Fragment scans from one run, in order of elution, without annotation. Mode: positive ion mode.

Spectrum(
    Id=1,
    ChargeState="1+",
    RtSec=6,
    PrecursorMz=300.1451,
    ions=[(106.068,999),(93.056,740),(79.052,135),(300.147,84),(106.100,78),(270.193,74),(184.129,59),(93.104,53),(91.974,41),(256.203,34)]
)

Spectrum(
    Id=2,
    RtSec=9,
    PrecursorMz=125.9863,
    ions=[(77.594,999),(68.743,800),(41.942,282),(112.170,282),(64.491,242),(85.304,241),(90.037,202),(65.896,201)]
)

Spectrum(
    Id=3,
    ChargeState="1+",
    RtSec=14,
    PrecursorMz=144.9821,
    ions=[(62.929,999),(44.016,480),(105.998,247),(137.138,152),(57.079,86),(56.930,60)]
)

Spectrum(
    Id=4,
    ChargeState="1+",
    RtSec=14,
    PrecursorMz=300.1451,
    ions=[(106.066,999),(93.057,513),(66.046,194),(77.042,50),(106.958,48),(201.985,48),(98.860,48)]
)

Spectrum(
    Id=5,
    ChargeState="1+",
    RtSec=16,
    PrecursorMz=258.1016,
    ions=[(93.056,999),(198.106,845),(66.049,402),(102.967,382),(186.064,356),(92.050,335),(136.878,250),(150.043,151),(258.100,135),(171.916,116)]
)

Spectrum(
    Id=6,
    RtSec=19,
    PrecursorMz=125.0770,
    ions=[(66.886,999),(67.030,674),(85.747,336),(92.612,190),(54.887,164),(55.720,132),(105.813,120),(73.141,104),(54.123,100),(42.424,84)]
)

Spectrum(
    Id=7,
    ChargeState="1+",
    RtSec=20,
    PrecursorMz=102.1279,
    ions=[(94.495,999),(78.687,142),(44.372,75),(76.441,75),(52.488,74),(42.204,65),(95.402,64),(64.063,53),(91.712,53)]
)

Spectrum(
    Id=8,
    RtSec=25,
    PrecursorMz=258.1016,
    ions=[(67.039,999),(93.061,712),(95.058,405),(249.053,266),(80.053,135),(207.981,91),(135.990,71),(88.096,71),(214.812,50)]
)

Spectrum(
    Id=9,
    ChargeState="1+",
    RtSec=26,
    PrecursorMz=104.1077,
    ions=[(58.067,999),(43.042,181),(76.997,61),(70.917,51),(55.027,51)]
)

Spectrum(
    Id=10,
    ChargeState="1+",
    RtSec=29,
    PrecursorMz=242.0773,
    ions=[(127.014,999),(141.071,493),(151.061,359),(166.999,249),(127.047,232),(115.053,155),(128.020,149),(56.052,131),(147.101,128),(116.061,106)]
)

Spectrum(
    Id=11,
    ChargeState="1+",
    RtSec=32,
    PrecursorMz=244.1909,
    ions=[(93.069,999),(79.056,585),(131.086,541),(118.088,407),(145.048,288),(109.098,221),(143.087,218),(55.055,201),(184.029,94),(70.071,85)]
)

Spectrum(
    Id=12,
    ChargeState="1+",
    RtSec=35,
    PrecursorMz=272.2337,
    ions=[(45.048,999),(77.036,365),(216.077,343),(99.098,226),(117.055,45),(112.877,42),(244.992,42),(223.984,37),(247.922,37),(97.098,36)]
)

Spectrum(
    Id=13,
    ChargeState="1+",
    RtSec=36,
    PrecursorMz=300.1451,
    ions=[(106.067,999),(93.058,637),(300.143,604),(168.046,324),(150.040,109),(135.087,55),(168.098,45),(213.895,35),(135.114,30)]
)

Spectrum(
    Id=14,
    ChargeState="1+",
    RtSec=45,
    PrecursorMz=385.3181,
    ions=[(198.183,999),(216.194,978),(45.046,533),(79.052,172),(81.067,160),(83.090,152),(100.073,135),(97.091,104),(107.082,96),(41.038,89)]
)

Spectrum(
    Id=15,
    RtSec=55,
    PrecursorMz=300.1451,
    ions=[(106.061,999),(67.040,426),(93.056,304),(282.140,214),(94.923,165),(51.025,123),(121.020,106),(180.094,99),(137.066,74),(107.067,65)]
)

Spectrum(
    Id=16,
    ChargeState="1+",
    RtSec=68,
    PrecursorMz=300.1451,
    ions=[(106.064,999),(89.058,475),(189.228,229),(57.069,215),(153.014,153),(190.861,86),(66.088,81),(221.769,70),(133.092,47),(45.916,47)]
)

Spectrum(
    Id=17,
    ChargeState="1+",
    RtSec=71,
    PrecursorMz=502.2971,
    ions=[(44.052,999),(384.265,155),(95.084,136),(101.139,136),(177.166,129),(337.877,115),(105.141,75),(360.066,70),(102.962,68),(203.173,66)]
)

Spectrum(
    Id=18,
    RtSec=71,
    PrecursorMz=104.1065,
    ions=[(48.638,999),(61.681,283),(61.226,213),(101.192,205),(57.178,202),(95.644,191),(84.717,183),(44.821,182),(95.359,182),(77.229,180)]
)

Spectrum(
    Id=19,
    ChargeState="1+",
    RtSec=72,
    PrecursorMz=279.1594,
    ions=[(65.038,999),(149.024,511),(121.032,407),(93.036,249),(135.924,190),(257.059,175),(64.998,172),(57.068,146),(245.755,105),(225.990,82)]
)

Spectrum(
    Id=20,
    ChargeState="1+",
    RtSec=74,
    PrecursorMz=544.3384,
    ions=[(184.071,999),(104.109,327),(86.094,105),(526.321,63),(544.342,57),(184.979,52),(124.997,43),(60.079,35),(234.875,23),(168.126,21)]
)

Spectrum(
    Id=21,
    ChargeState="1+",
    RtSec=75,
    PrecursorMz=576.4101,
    ions=[(57.070,999),(133.094,821),(121.064,707),(507.305,527),(131.067,339),(559.387,193),(447.262,169),(258.220,160),(233.194,154),(386.073,151)]
)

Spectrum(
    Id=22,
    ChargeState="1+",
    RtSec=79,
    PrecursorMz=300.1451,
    ions=[(93.057,999),(106.063,850),(79.052,369),(163.845,100),(253.102,70),(106.911,39)]
)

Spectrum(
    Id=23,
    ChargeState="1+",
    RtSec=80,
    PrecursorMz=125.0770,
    ions=[(42.033,999),(41.037,173),(42.061,169),(42.081,99),(47.241,80),(51.597,45),(101.424,44)]
)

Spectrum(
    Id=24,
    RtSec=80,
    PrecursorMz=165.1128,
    ions=[(151.508,999),(133.080,904),(93.400,610),(65.227,459),(115.462,399),(45.272,326),(70.787,325)]
)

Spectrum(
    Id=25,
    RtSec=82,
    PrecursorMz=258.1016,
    ions=[(83.084,999),(133.013,310),(168.027,278),(115.001,236),(102.965,213),(120.156,192),(95.927,176),(253.251,99),(231.802,92),(115.036,80)]
)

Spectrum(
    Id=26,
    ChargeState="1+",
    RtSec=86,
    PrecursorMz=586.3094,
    ions=[(459.248,999),(104.108,929),(518.314,291),(313.275,178),(256.817,121),(340.195,63),(317.884,52),(386.284,47),(402.217,42),(168.895,41)]
)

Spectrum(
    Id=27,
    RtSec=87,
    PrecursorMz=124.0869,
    ions=[(42.037,999),(84.049,420),(67.038,111),(67.057,100),(95.093,85)]
)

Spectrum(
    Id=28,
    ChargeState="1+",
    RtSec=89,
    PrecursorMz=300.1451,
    ions=[(106.065,999),(282.128,596),(93.058,557),(141.068,470),(148.059,150),(208.055,138),(148.084,110),(57.065,79),(258.220,79),(56.061,65)]
)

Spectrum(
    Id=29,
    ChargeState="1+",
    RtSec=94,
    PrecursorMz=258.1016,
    ions=[(93.055,999),(79.053,205),(218.049,136),(80.047,121),(242.194,114),(79.077,93),(92.055,65),(113.978,51),(211.107,50),(48.966,44)]
)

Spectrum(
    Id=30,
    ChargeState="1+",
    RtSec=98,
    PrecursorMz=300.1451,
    ions=[(300.142,999),(106.062,919),(93.064,716),(246.099,271),(80.054,169),(78.037,154),(81.068,113),(241.154,87),(223.253,71),(108.088,54)]
)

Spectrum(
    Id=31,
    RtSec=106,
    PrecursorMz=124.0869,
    ions=[(42.035,999),(83.056,423),(66.035,415),(42.058,225),(72.987,215),(120.086,73)]
)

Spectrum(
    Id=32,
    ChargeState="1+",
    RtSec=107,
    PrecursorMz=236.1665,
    ions=[(131.048,999),(112.073,141),(187.047,77),(101.013,69),(163.090,54),(106.934,47),(114.999,47),(181.852,47)]
)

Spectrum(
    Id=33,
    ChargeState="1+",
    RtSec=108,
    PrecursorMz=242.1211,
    ions=[(106.063,999),(186.106,113),(40.905,62),(103.879,50),(132.966,49),(64.077,42),(81.953,35),(231.910,35),(81.035,35),(142.154,35)]
)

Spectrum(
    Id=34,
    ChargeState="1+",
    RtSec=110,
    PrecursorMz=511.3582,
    ions=[(184.071,999),(86.096,748),(185.078,529),(125.001,501),(104.106,365),(434.271,332),(511.356,187),(60.082,183),(184.789,138),(493.359,128)]
)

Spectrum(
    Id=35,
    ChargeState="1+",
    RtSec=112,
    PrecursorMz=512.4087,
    ions=[(89.058,999),(477.149,294),(45.998,293),(104.102,273),(133.087,262),(184.074,261),(90.066,170),(88.999,104),(71.082,98),(289.715,90)]
)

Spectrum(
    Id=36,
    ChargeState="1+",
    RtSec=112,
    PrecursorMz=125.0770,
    ions=[(42.035,999),(40.027,281),(64.887,119),(40.050,73),(93.068,55),(93.110,43)]
)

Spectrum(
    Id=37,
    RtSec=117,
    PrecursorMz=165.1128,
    ions=[(42.035,999),(51.026,226),(51.046,158),(55.533,100),(53.116,72),(120.693,50),(77.496,43),(129.437,43),(74.151,43),(53.135,42)]
)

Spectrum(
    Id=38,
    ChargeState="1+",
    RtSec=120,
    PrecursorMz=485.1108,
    ions=[(435.191,999),(336.414,760),(424.804,747),(394.021,687),(239.065,617),(441.516,591),(359.414,589),(353.827,580),(401.122,580),(408.986,534)]
)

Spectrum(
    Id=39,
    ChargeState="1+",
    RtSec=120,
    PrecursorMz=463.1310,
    ions=[(207.031,999),(281.046,283),(221.110,157),(223.060,153),(149.043,114),(355.059,103),(184.066,101),(267.001,101),(247.968,91),(303.725,83)]
)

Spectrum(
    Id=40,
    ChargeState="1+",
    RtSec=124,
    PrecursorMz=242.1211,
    ions=[(106.066,999),(124.049,354),(226.114,211),(105.101,196),(124.088,158),(93.062,126),(116.073,111),(220.891,68),(93.082,68),(176.073,61)]
)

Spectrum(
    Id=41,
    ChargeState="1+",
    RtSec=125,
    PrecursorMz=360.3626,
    ions=[(91.054,999),(268.299,793),(80.889,473),(58.075,254),(108.927,147),(93.043,146)]
)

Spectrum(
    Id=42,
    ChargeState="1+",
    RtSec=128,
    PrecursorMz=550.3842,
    ions=[(184.073,999),(73.032,279),(59.053,126),(302.118,105),(483.924,75),(73.057,61),(321.671,43),(284.099,42),(365.110,37),(429.041,37)]
)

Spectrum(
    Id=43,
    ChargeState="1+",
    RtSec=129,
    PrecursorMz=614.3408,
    ions=[(546.355,999),(104.109,847),(487.273,738),(547.394,134),(484.947,70),(546.462,62),(488.305,58),(466.246,54),(466.903,46),(503.320,45)]
)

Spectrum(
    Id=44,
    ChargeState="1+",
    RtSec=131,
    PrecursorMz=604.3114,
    ions=[(546.353,999),(487.271,533),(104.113,456),(566.731,189),(104.139,177),(510.809,146),(546.436,128),(190.042,97),(573.179,88),(352.058,87)]
)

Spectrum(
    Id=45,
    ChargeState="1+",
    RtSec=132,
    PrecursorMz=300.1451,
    ions=[(106.064,999),(300.144,795),(134.997,710),(272.978,336),(175.132,280),(152.002,208),(167.001,143),(93.935,132),(135.033,109),(175.063,104)]
)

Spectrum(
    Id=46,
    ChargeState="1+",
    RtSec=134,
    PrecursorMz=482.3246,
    ions=[(341.297,999),(71.087,508),(44.053,402),(133.078,370),(43.052,302),(174.929,134),(450.761,107),(341.973,92),(277.766,75),(433.012,74)]
)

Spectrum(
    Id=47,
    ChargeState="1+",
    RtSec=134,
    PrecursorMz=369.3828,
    ions=[(161.056,999),(58.073,231),(223.020,230),(296.062,145),(324.314,138),(94.900,121),(247.798,93),(161.122,78),(318.800,74),(88.863,60)]
)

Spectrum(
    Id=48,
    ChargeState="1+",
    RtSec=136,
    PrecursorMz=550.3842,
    ions=[(184.071,999),(104.106,698),(550.384,332),(532.379,255),(181.031,64),(60.080,47),(86.099,45),(51.021,35),(329.654,32),(184.144,27)]
)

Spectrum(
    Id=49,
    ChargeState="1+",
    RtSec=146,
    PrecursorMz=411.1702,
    ions=[(194.107,999),(411.176,563),(165.075,469),(103.050,392),(231.134,360),(77.042,299),(248.900,173),(318.086,118),(390.854,102),(285.099,100)]
)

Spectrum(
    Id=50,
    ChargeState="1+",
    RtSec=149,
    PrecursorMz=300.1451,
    ions=[(93.060,999),(300.146,851),(79.057,749),(106.068,370),(169.027,229),(285.922,168),(267.115,165),(285.080,87),(79.098,86),(219.783,80)]
)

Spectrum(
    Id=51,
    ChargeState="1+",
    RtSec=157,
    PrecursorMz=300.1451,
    ions=[(106.067,999),(282.130,309),(180.023,201),(208.063,178),(93.060,150),(118.991,147),(87.059,100),(224.000,80),(215.156,61),(282.332,47)]
)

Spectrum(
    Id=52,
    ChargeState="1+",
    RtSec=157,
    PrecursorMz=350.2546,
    ions=[(115.093,999),(87.059,986),(274.712,220),(346.892,169),(143.090,141),(61.011,107),(184.848,104),(87.091,89),(128.963,53),(237.073,53)]
)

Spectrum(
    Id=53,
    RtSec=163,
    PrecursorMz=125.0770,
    ions=[(66.031,999),(103.007,181),(65.043,158),(66.081,135),(90.872,91),(72.890,51)]
)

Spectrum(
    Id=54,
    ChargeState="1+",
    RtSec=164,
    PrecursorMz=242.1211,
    ions=[(106.063,999),(79.055,454),(155.066,260),(77.043,208),(154.064,154),(153.850,63),(130.048,54),(212.947,54),(214.972,48),(194.977,47)]
)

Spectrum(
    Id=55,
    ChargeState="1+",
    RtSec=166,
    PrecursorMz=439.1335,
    ions=[(116.053,999),(57.071,631),(223.958,225),(434.456,122),(288.273,120),(149.093,97),(72.978,88),(140.148,84),(267.026,77),(45.032,76)]
)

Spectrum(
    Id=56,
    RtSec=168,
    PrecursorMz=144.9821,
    ions=[(62.928,999),(86.289,236),(98.383,141),(62.969,60)]
)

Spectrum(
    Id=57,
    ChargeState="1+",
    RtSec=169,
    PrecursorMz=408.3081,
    ions=[(81.018,999),(45.034,490),(122.055,288),(94.026,248),(178.117,144),(67.002,124),(295.930,113),(94.048,72),(102.086,56),(145.945,43)]
)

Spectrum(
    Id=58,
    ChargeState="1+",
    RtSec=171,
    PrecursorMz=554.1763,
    ions=[(355.068,999),(266.995,727),(281.049,551),(371.098,260),(45.034,227),(73.047,208),(223.052,190),(356.059,123),(356.956,114),(281.097,85)]
)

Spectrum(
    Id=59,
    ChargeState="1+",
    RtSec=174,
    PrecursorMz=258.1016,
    ions=[(93.055,999),(106.063,679),(65.041,552),(134.991,447),(186.055,276),(106.095,116),(231.263,65),(80.050,57),(93.093,56),(236.154,41)]
)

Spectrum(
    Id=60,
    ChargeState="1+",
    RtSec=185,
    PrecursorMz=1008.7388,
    ions=[(1008.734,999),(333.176,858),(73.065,561),(992.066,402),(91.074,363),(85.106,348),(571.649,275),(459.009,239),(327.209,220),(990.419,188)]
)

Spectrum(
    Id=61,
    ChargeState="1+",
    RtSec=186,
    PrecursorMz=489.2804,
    ions=[(421.291,999),(90.975,543),(117.051,199),(422.239,182),(226.951,180),(429.159,117),(171.162,104),(421.686,100),(422.443,71),(486.491,57)]
)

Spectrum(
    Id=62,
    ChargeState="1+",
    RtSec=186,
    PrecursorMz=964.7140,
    ions=[(964.714,999),(831.607,186),(177.922,151),(355.202,138),(633.539,117),(906.529,102),(256.816,97),(266.297,78),(888.313,78),(95.128,72)]
)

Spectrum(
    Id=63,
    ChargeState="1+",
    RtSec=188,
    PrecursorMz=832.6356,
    ions=[(45.038,999),(89.061,721),(177.113,499),(832.642,467),(85.098,407),(815.620,170),(638.614,165),(57.070,164),(221.140,153),(133.079,133)]
)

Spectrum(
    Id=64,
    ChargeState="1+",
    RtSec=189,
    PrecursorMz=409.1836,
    ions=[(57.070,999),(116.048,691),(121.062,425),(204.097,126),(279.170,117),(47.000,93),(117.140,82),(116.085,74),(225.745,51),(180.136,47)]
)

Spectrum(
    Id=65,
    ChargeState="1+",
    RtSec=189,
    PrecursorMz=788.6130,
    ions=[(127.146,999),(788.606,690),(780.401,538),(313.310,501),(484.960,465),(771.546,339),(117.086,236),(177.150,231),(85.099,193),(780.520,193)]
)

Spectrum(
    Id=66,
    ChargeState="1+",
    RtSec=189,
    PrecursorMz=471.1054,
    ions=[(59.989,999),(172.116,683),(268.029,351),(57.071,273),(74.924,229),(399.668,202),(335.395,174),(60.019,101),(415.970,88),(312.913,64)]
)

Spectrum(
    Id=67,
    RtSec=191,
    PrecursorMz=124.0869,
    ions=[(42.033,999),(90.015,77),(42.059,67),(80.937,66)]
)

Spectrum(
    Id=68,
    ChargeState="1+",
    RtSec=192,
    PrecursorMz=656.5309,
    ions=[(135.100,999),(632.418,312),(477.100,261),(514.438,233),(354.898,220),(89.058,198),(152.889,168),(599.143,159),(71.028,132),(462.042,105)]
)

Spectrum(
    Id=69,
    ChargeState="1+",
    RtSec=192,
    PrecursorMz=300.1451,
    ions=[(106.064,999),(300.144,558),(93.053,214),(282.130,198),(106.087,174),(108.980,155),(45.036,126),(137.007,98),(262.856,93),(180.031,59)]
)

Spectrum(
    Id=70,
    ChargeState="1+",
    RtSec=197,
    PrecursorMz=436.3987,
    ions=[(57.071,999),(45.036,578),(134.086,549),(185.134,439),(73.063,430),(349.240,90),(246.261,83),(357.163,76),(185.180,73),(377.283,69)]
)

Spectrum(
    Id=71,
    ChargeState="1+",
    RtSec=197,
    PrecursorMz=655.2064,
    ions=[(103.039,999),(380.313,333),(216.924,309),(549.990,258),(306.764,248),(45.043,176),(103.091,115),(638.342,97),(335.838,91),(538.708,87)]
)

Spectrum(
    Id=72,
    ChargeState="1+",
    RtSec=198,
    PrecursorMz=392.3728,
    ions=[(149.023,999),(378.655,926),(71.086,731),(157.059,421),(45.036,270),(310.097,268),(174.893,241),(205.256,148),(110.854,120),(234.190,106)]
)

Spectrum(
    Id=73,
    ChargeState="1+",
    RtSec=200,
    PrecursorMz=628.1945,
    ions=[(355.073,999),(281.052,329),(341.015,173),(356.074,147),(224.066,132),(177.106,117),(266.997,103),(554.771,76),(223.065,71),(366.878,70)]
)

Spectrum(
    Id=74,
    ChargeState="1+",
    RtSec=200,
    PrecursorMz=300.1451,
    ions=[(106.062,999),(300.146,372),(93.058,341),(80.051,201),(77.036,164),(252.094,101),(185.153,94),(252.202,55),(171.055,32),(45.034,31)]
)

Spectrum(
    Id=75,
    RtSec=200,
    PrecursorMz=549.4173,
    ions=[(59.048,999),(87.044,376),(133.085,293),(191.132,248),(59.071,216),(342.239,212),(45.035,189),(91.079,186),(286.990,184),(275.141,133)]
)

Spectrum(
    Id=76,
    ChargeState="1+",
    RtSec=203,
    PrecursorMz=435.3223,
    ions=[(45.043,999),(159.088,593),(189.117,103),(332.390,102),(396.878,96),(400.331,92),(146.077,92),(262.289,83),(400.369,75),(194.977,63)]
)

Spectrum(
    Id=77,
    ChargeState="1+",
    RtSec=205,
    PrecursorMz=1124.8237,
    ions=[(1124.811,999),(989.995,645),(1107.821,524),(711.548,437),(177.112,389),(1019.741,295),(297.320,294),(660.814,266),(203.120,227),(133.087,223)]
)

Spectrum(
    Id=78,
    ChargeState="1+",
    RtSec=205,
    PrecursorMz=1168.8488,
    ions=[(1168.844,999),(194.202,239),(663.474,227),(1117.303,216),(211.131,171),(647.445,170),(517.765,161),(623.539,123),(595.076,120),(277.041,96)]
)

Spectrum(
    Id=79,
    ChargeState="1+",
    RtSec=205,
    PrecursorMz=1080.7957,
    ions=[(1080.786,999),(227.127,281),(1063.730,224),(89.061,197),(159.095,156),(223.145,146),(177.109,145),(496.682,140),(221.142,129),(117.092,104)]
)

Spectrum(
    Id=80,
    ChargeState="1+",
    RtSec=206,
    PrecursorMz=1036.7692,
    ions=[(1036.780,999),(85.104,362),(399.260,155),(133.090,131),(89.059,130),(73.069,121),(485.291,106),(879.267,104),(1019.724,97),(1020.751,79)]
)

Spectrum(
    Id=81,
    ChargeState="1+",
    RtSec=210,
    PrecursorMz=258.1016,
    ions=[(106.065,999),(150.035,261),(93.060,178),(170.204,120),(175.883,105),(162.927,84),(206.106,72),(86.887,68),(67.044,52),(200.860,52)]
)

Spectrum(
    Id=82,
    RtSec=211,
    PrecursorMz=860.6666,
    ions=[(860.672,999),(133.084,676),(843.629,555),(89.058,555),(177.111,539),(45.031,220),(385.369,201),(153.160,194),(341.333,182),(175.087,165)]
)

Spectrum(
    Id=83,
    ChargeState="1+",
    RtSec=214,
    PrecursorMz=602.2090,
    ions=[(223.062,999),(207.031,697),(73.026,294),(297.084,273),(355.084,188),(223.107,156),(356.078,137),(460.697,101),(433.177,96),(262.931,78)]
)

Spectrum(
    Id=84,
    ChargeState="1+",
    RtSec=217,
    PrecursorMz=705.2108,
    ions=[(357.064,999),(149.040,731),(505.309,706),(435.056,566),(358.081,534),(448.116,478),(223.069,462),(430.093,447),(356.070,406),(281.041,337)]
)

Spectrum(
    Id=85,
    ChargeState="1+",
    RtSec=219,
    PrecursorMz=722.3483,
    ions=[(389.288,999),(119.086,542),(264.254,248),(650.331,184),(196.018,179),(255.100,130),(627.301,116),(567.692,108),(389.474,92),(679.026,84)]
)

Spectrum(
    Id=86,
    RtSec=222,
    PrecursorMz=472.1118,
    ions=[(57.072,999),(59.995,356),(172.117,138),(401.774,120),(60.011,91),(53.042,78),(443.461,61),(355.699,61),(192.922,61),(406.293,55)]
)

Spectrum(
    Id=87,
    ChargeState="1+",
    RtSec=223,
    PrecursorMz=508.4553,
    ions=[(89.059,999),(57.071,611),(45.037,530),(133.056,233),(151.092,154),(508.461,153),(239.143,136),(177.113,74),(85.105,61),(261.247,44)]
)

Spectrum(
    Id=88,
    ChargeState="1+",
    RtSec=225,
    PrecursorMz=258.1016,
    ions=[(172.031,999),(92.048,168),(57.065,74),(183.217,38)]
)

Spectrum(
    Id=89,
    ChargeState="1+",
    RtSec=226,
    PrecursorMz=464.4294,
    ions=[(45.032,999),(309.295,316),(89.058,253),(107.073,217),(57.071,186),(85.102,179),(45.055,128),(133.079,124),(164.916,111),(313.279,96)]
)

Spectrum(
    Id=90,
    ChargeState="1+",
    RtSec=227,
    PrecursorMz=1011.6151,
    ions=[(1011.614,999),(45.036,186),(329.165,161),(794.533,148),(890.766,142),(382.148,123),(332.789,59),(450.152,59),(451.225,58),(138.115,58)]
)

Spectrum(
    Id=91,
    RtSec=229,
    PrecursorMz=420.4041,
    ions=[(45.033,999),(71.091,343),(150.025,225),(89.063,129),(149.027,94),(47.072,79),(89.082,70),(80.949,65),(269.038,40),(45.066,38)]
)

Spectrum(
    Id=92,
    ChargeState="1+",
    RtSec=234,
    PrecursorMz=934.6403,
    ions=[(563.222,999),(693.354,756),(527.305,334),(545.317,317),(415.171,287),(288.928,244),(749.413,235),(934.631,218),(528.302,216),(581.246,205)]
)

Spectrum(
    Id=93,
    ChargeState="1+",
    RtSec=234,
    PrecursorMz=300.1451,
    ions=[(106.063,999),(252.077,581),(92.052,420),(118.999,408),(224.050,387),(93.058,308),(300.146,288),(108.975,280),(224.079,133),(93.080,75)]
)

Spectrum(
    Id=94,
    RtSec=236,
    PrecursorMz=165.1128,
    ions=[(42.035,999),(83.878,108),(42.067,92),(58.081,75),(53.039,71),(74.091,63),(160.162,54)]
)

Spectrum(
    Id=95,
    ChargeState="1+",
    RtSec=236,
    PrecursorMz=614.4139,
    ions=[(142.858,999),(112.846,596),(466.347,432),(609.505,301),(309.124,231),(128.832,230),(207.053,205),(218.787,202),(327.383,199),(445.896,199)]
)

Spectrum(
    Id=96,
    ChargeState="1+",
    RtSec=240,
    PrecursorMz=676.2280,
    ions=[(73.052,999),(355.060,902),(341.011,428),(358.757,298),(371.093,228),(147.067,224),(429.098,197),(445.123,170),(266.993,156),(374.685,154)]
)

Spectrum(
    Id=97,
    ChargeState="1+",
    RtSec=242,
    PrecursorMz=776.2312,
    ions=[(355.069,999),(341.011,620),(371.101,507),(184.073,466),(281.044,416),(339.043,408),(342.015,281),(149.043,222),(125.883,214),(429.086,191)]
)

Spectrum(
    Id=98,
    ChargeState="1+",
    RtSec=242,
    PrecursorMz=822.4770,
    ions=[(822.473,999),(284.851,370),(502.702,335),(763.446,280),(129.953,160),(290.120,99),(348.893,95),(348.842,92),(668.194,79),(86.111,74)]
)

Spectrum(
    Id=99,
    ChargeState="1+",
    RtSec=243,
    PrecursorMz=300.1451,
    ions=[(106.066,999),(300.143,322),(178.018,307),(93.058,256),(80.046,172),(161.072,70),(184.870,66),(150.044,61),(80.076,50),(213.895,50)]
)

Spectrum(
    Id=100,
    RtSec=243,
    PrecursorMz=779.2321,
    ions=[(356.066,999),(355.061,991),(358.065,821),(469.095,782),(371.102,565),(592.673,447),(223.062,387),(431.079,380),(372.105,376),(281.042,358)]
)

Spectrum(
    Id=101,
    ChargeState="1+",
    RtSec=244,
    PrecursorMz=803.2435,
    ions=[(45.044,999),(184.072,656),(326.272,288),(218.920,283),(133.090,139),(731.587,136),(131.032,128),(158.081,123),(155.966,106),(785.591,97)]
)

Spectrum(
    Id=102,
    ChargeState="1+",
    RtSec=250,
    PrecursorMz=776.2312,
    ions=[(184.075,999),(355.069,630),(429.091,376),(341.020,312),(147.067,300),(371.101,249),(281.049,209),(545.329,197),(131.066,182),(353.757,177)]
)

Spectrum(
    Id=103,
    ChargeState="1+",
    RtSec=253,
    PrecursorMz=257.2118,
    ions=[(109.096,999),(57.071,965),(55.061,364),(201.178,323),(180.115,99),(146.078,81),(98.980,72),(170.058,71)]
)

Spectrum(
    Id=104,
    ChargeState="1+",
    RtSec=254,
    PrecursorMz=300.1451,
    ions=[(106.064,999),(93.058,740),(196.021,459),(300.143,311),(77.042,254),(90.966,229),(180.033,166),(40.029,145),(104.049,143),(257.925,143)]
)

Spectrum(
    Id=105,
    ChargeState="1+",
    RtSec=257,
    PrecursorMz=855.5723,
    ions=[(184.072,999),(855.570,320),(104.106,196),(185.072,117),(189.153,64),(652.750,55),(641.459,48),(86.102,30),(504.325,30),(771.419,29)]
)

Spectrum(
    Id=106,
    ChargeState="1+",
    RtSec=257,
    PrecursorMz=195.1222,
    ions=[(136.046,999),(161.093,157),(138.885,115),(116.963,109),(116.037,78)]
)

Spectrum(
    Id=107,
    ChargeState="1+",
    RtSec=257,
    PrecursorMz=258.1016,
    ions=[(108.079,999),(168.079,808),(106.063,790),(138.036,204),(221.028,176),(108.112,149),(200.099,136),(245.027,71),(65.934,63),(95.929,63)]
)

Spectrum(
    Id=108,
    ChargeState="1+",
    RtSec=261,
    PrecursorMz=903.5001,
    ions=[(903.503,999),(625.509,365),(94.918,195),(483.019,167),(503.212,157),(175.139,126),(175.167,124),(900.996,115),(480.832,114),(786.939,96)]
)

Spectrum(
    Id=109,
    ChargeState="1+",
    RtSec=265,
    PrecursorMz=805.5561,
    ions=[(184.075,999),(805.550,169),(185.075,167),(622.478,51),(86.097,40),(496.336,34),(686.234,24),(447.936,24),(98.984,22),(185.119,22)]
)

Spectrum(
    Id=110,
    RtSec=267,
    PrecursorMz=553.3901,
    ions=[(313.179,999),(553.385,809),(313.238,97),(127.046,56),(275.883,56),(467.989,55),(116.941,54),(303.885,43),(292.911,43),(387.710,41)]
)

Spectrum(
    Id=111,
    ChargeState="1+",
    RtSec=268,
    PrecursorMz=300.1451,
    ions=[(106.066,999),(300.143,750),(137.002,375),(93.056,314),(92.048,161),(229.137,154),(43.022,150),(75.952,81),(194.777,64),(50.963,56)]
)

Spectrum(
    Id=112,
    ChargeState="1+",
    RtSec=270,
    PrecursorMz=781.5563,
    ions=[(184.072,999),(185.076,217),(781.558,169),(57.071,37),(598.480,22),(187.861,21),(184.139,21)]
)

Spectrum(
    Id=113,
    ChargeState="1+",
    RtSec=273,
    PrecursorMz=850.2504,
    ions=[(355.070,999),(429.086,464),(371.098,422),(297.086,253),(281.046,240),(266.998,152),(43.005,139),(73.046,138),(341.016,93),(445.119,93)]
)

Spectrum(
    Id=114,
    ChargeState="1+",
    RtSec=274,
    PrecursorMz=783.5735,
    ions=[(184.073,999),(783.573,275),(185.075,124),(86.097,38),(124.998,26)]
)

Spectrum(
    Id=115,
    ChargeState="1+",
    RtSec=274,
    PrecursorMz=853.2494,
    ions=[(355.071,999),(357.071,869),(371.095,458),(283.039,442),(356.072,421),(281.049,373),(266.995,343),(75.044,339),(358.075,331),(447.130,298)]
)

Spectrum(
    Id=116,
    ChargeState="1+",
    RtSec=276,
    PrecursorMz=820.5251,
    ions=[(820.526,999),(761.447,391),(162.953,192),(86.099,160),(637.459,83),(162.999,40),(762.469,34),(165.845,32),(431.876,29),(367.406,29)]
)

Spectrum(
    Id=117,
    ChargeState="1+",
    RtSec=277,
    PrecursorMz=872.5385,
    ions=[(804.545,999),(146.926,410),(745.460,338),(621.468,186),(866.305,104),(719.839,97),(40.914,81),(746.512,72),(796.879,56),(120.030,53)]
)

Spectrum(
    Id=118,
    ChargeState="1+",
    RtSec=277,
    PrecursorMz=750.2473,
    ions=[(355.059,999),(341.027,813),(371.103,648),(223.062,443),(297.083,427),(701.629,408),(216.921,390),(73.046,337),(429.470,327),(112.880,322)]
)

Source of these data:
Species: Mus musculus
Preparation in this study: Plasma lipidomics by CSH column LC-QTOF (Agilent 6530B), positive mode, MS/MS of pooled samples.
Run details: strain: NOD; material: plasma; health: non-diabetic; method: CSH lipidomics, positive mode, MS/MS, Agilent 6530B QTOF
Project: Metabolomics Workbench ST000075 - GNPS - Combined Metabolomics and Lipidomics of Type 1 Diabetes (QTOF)
Repository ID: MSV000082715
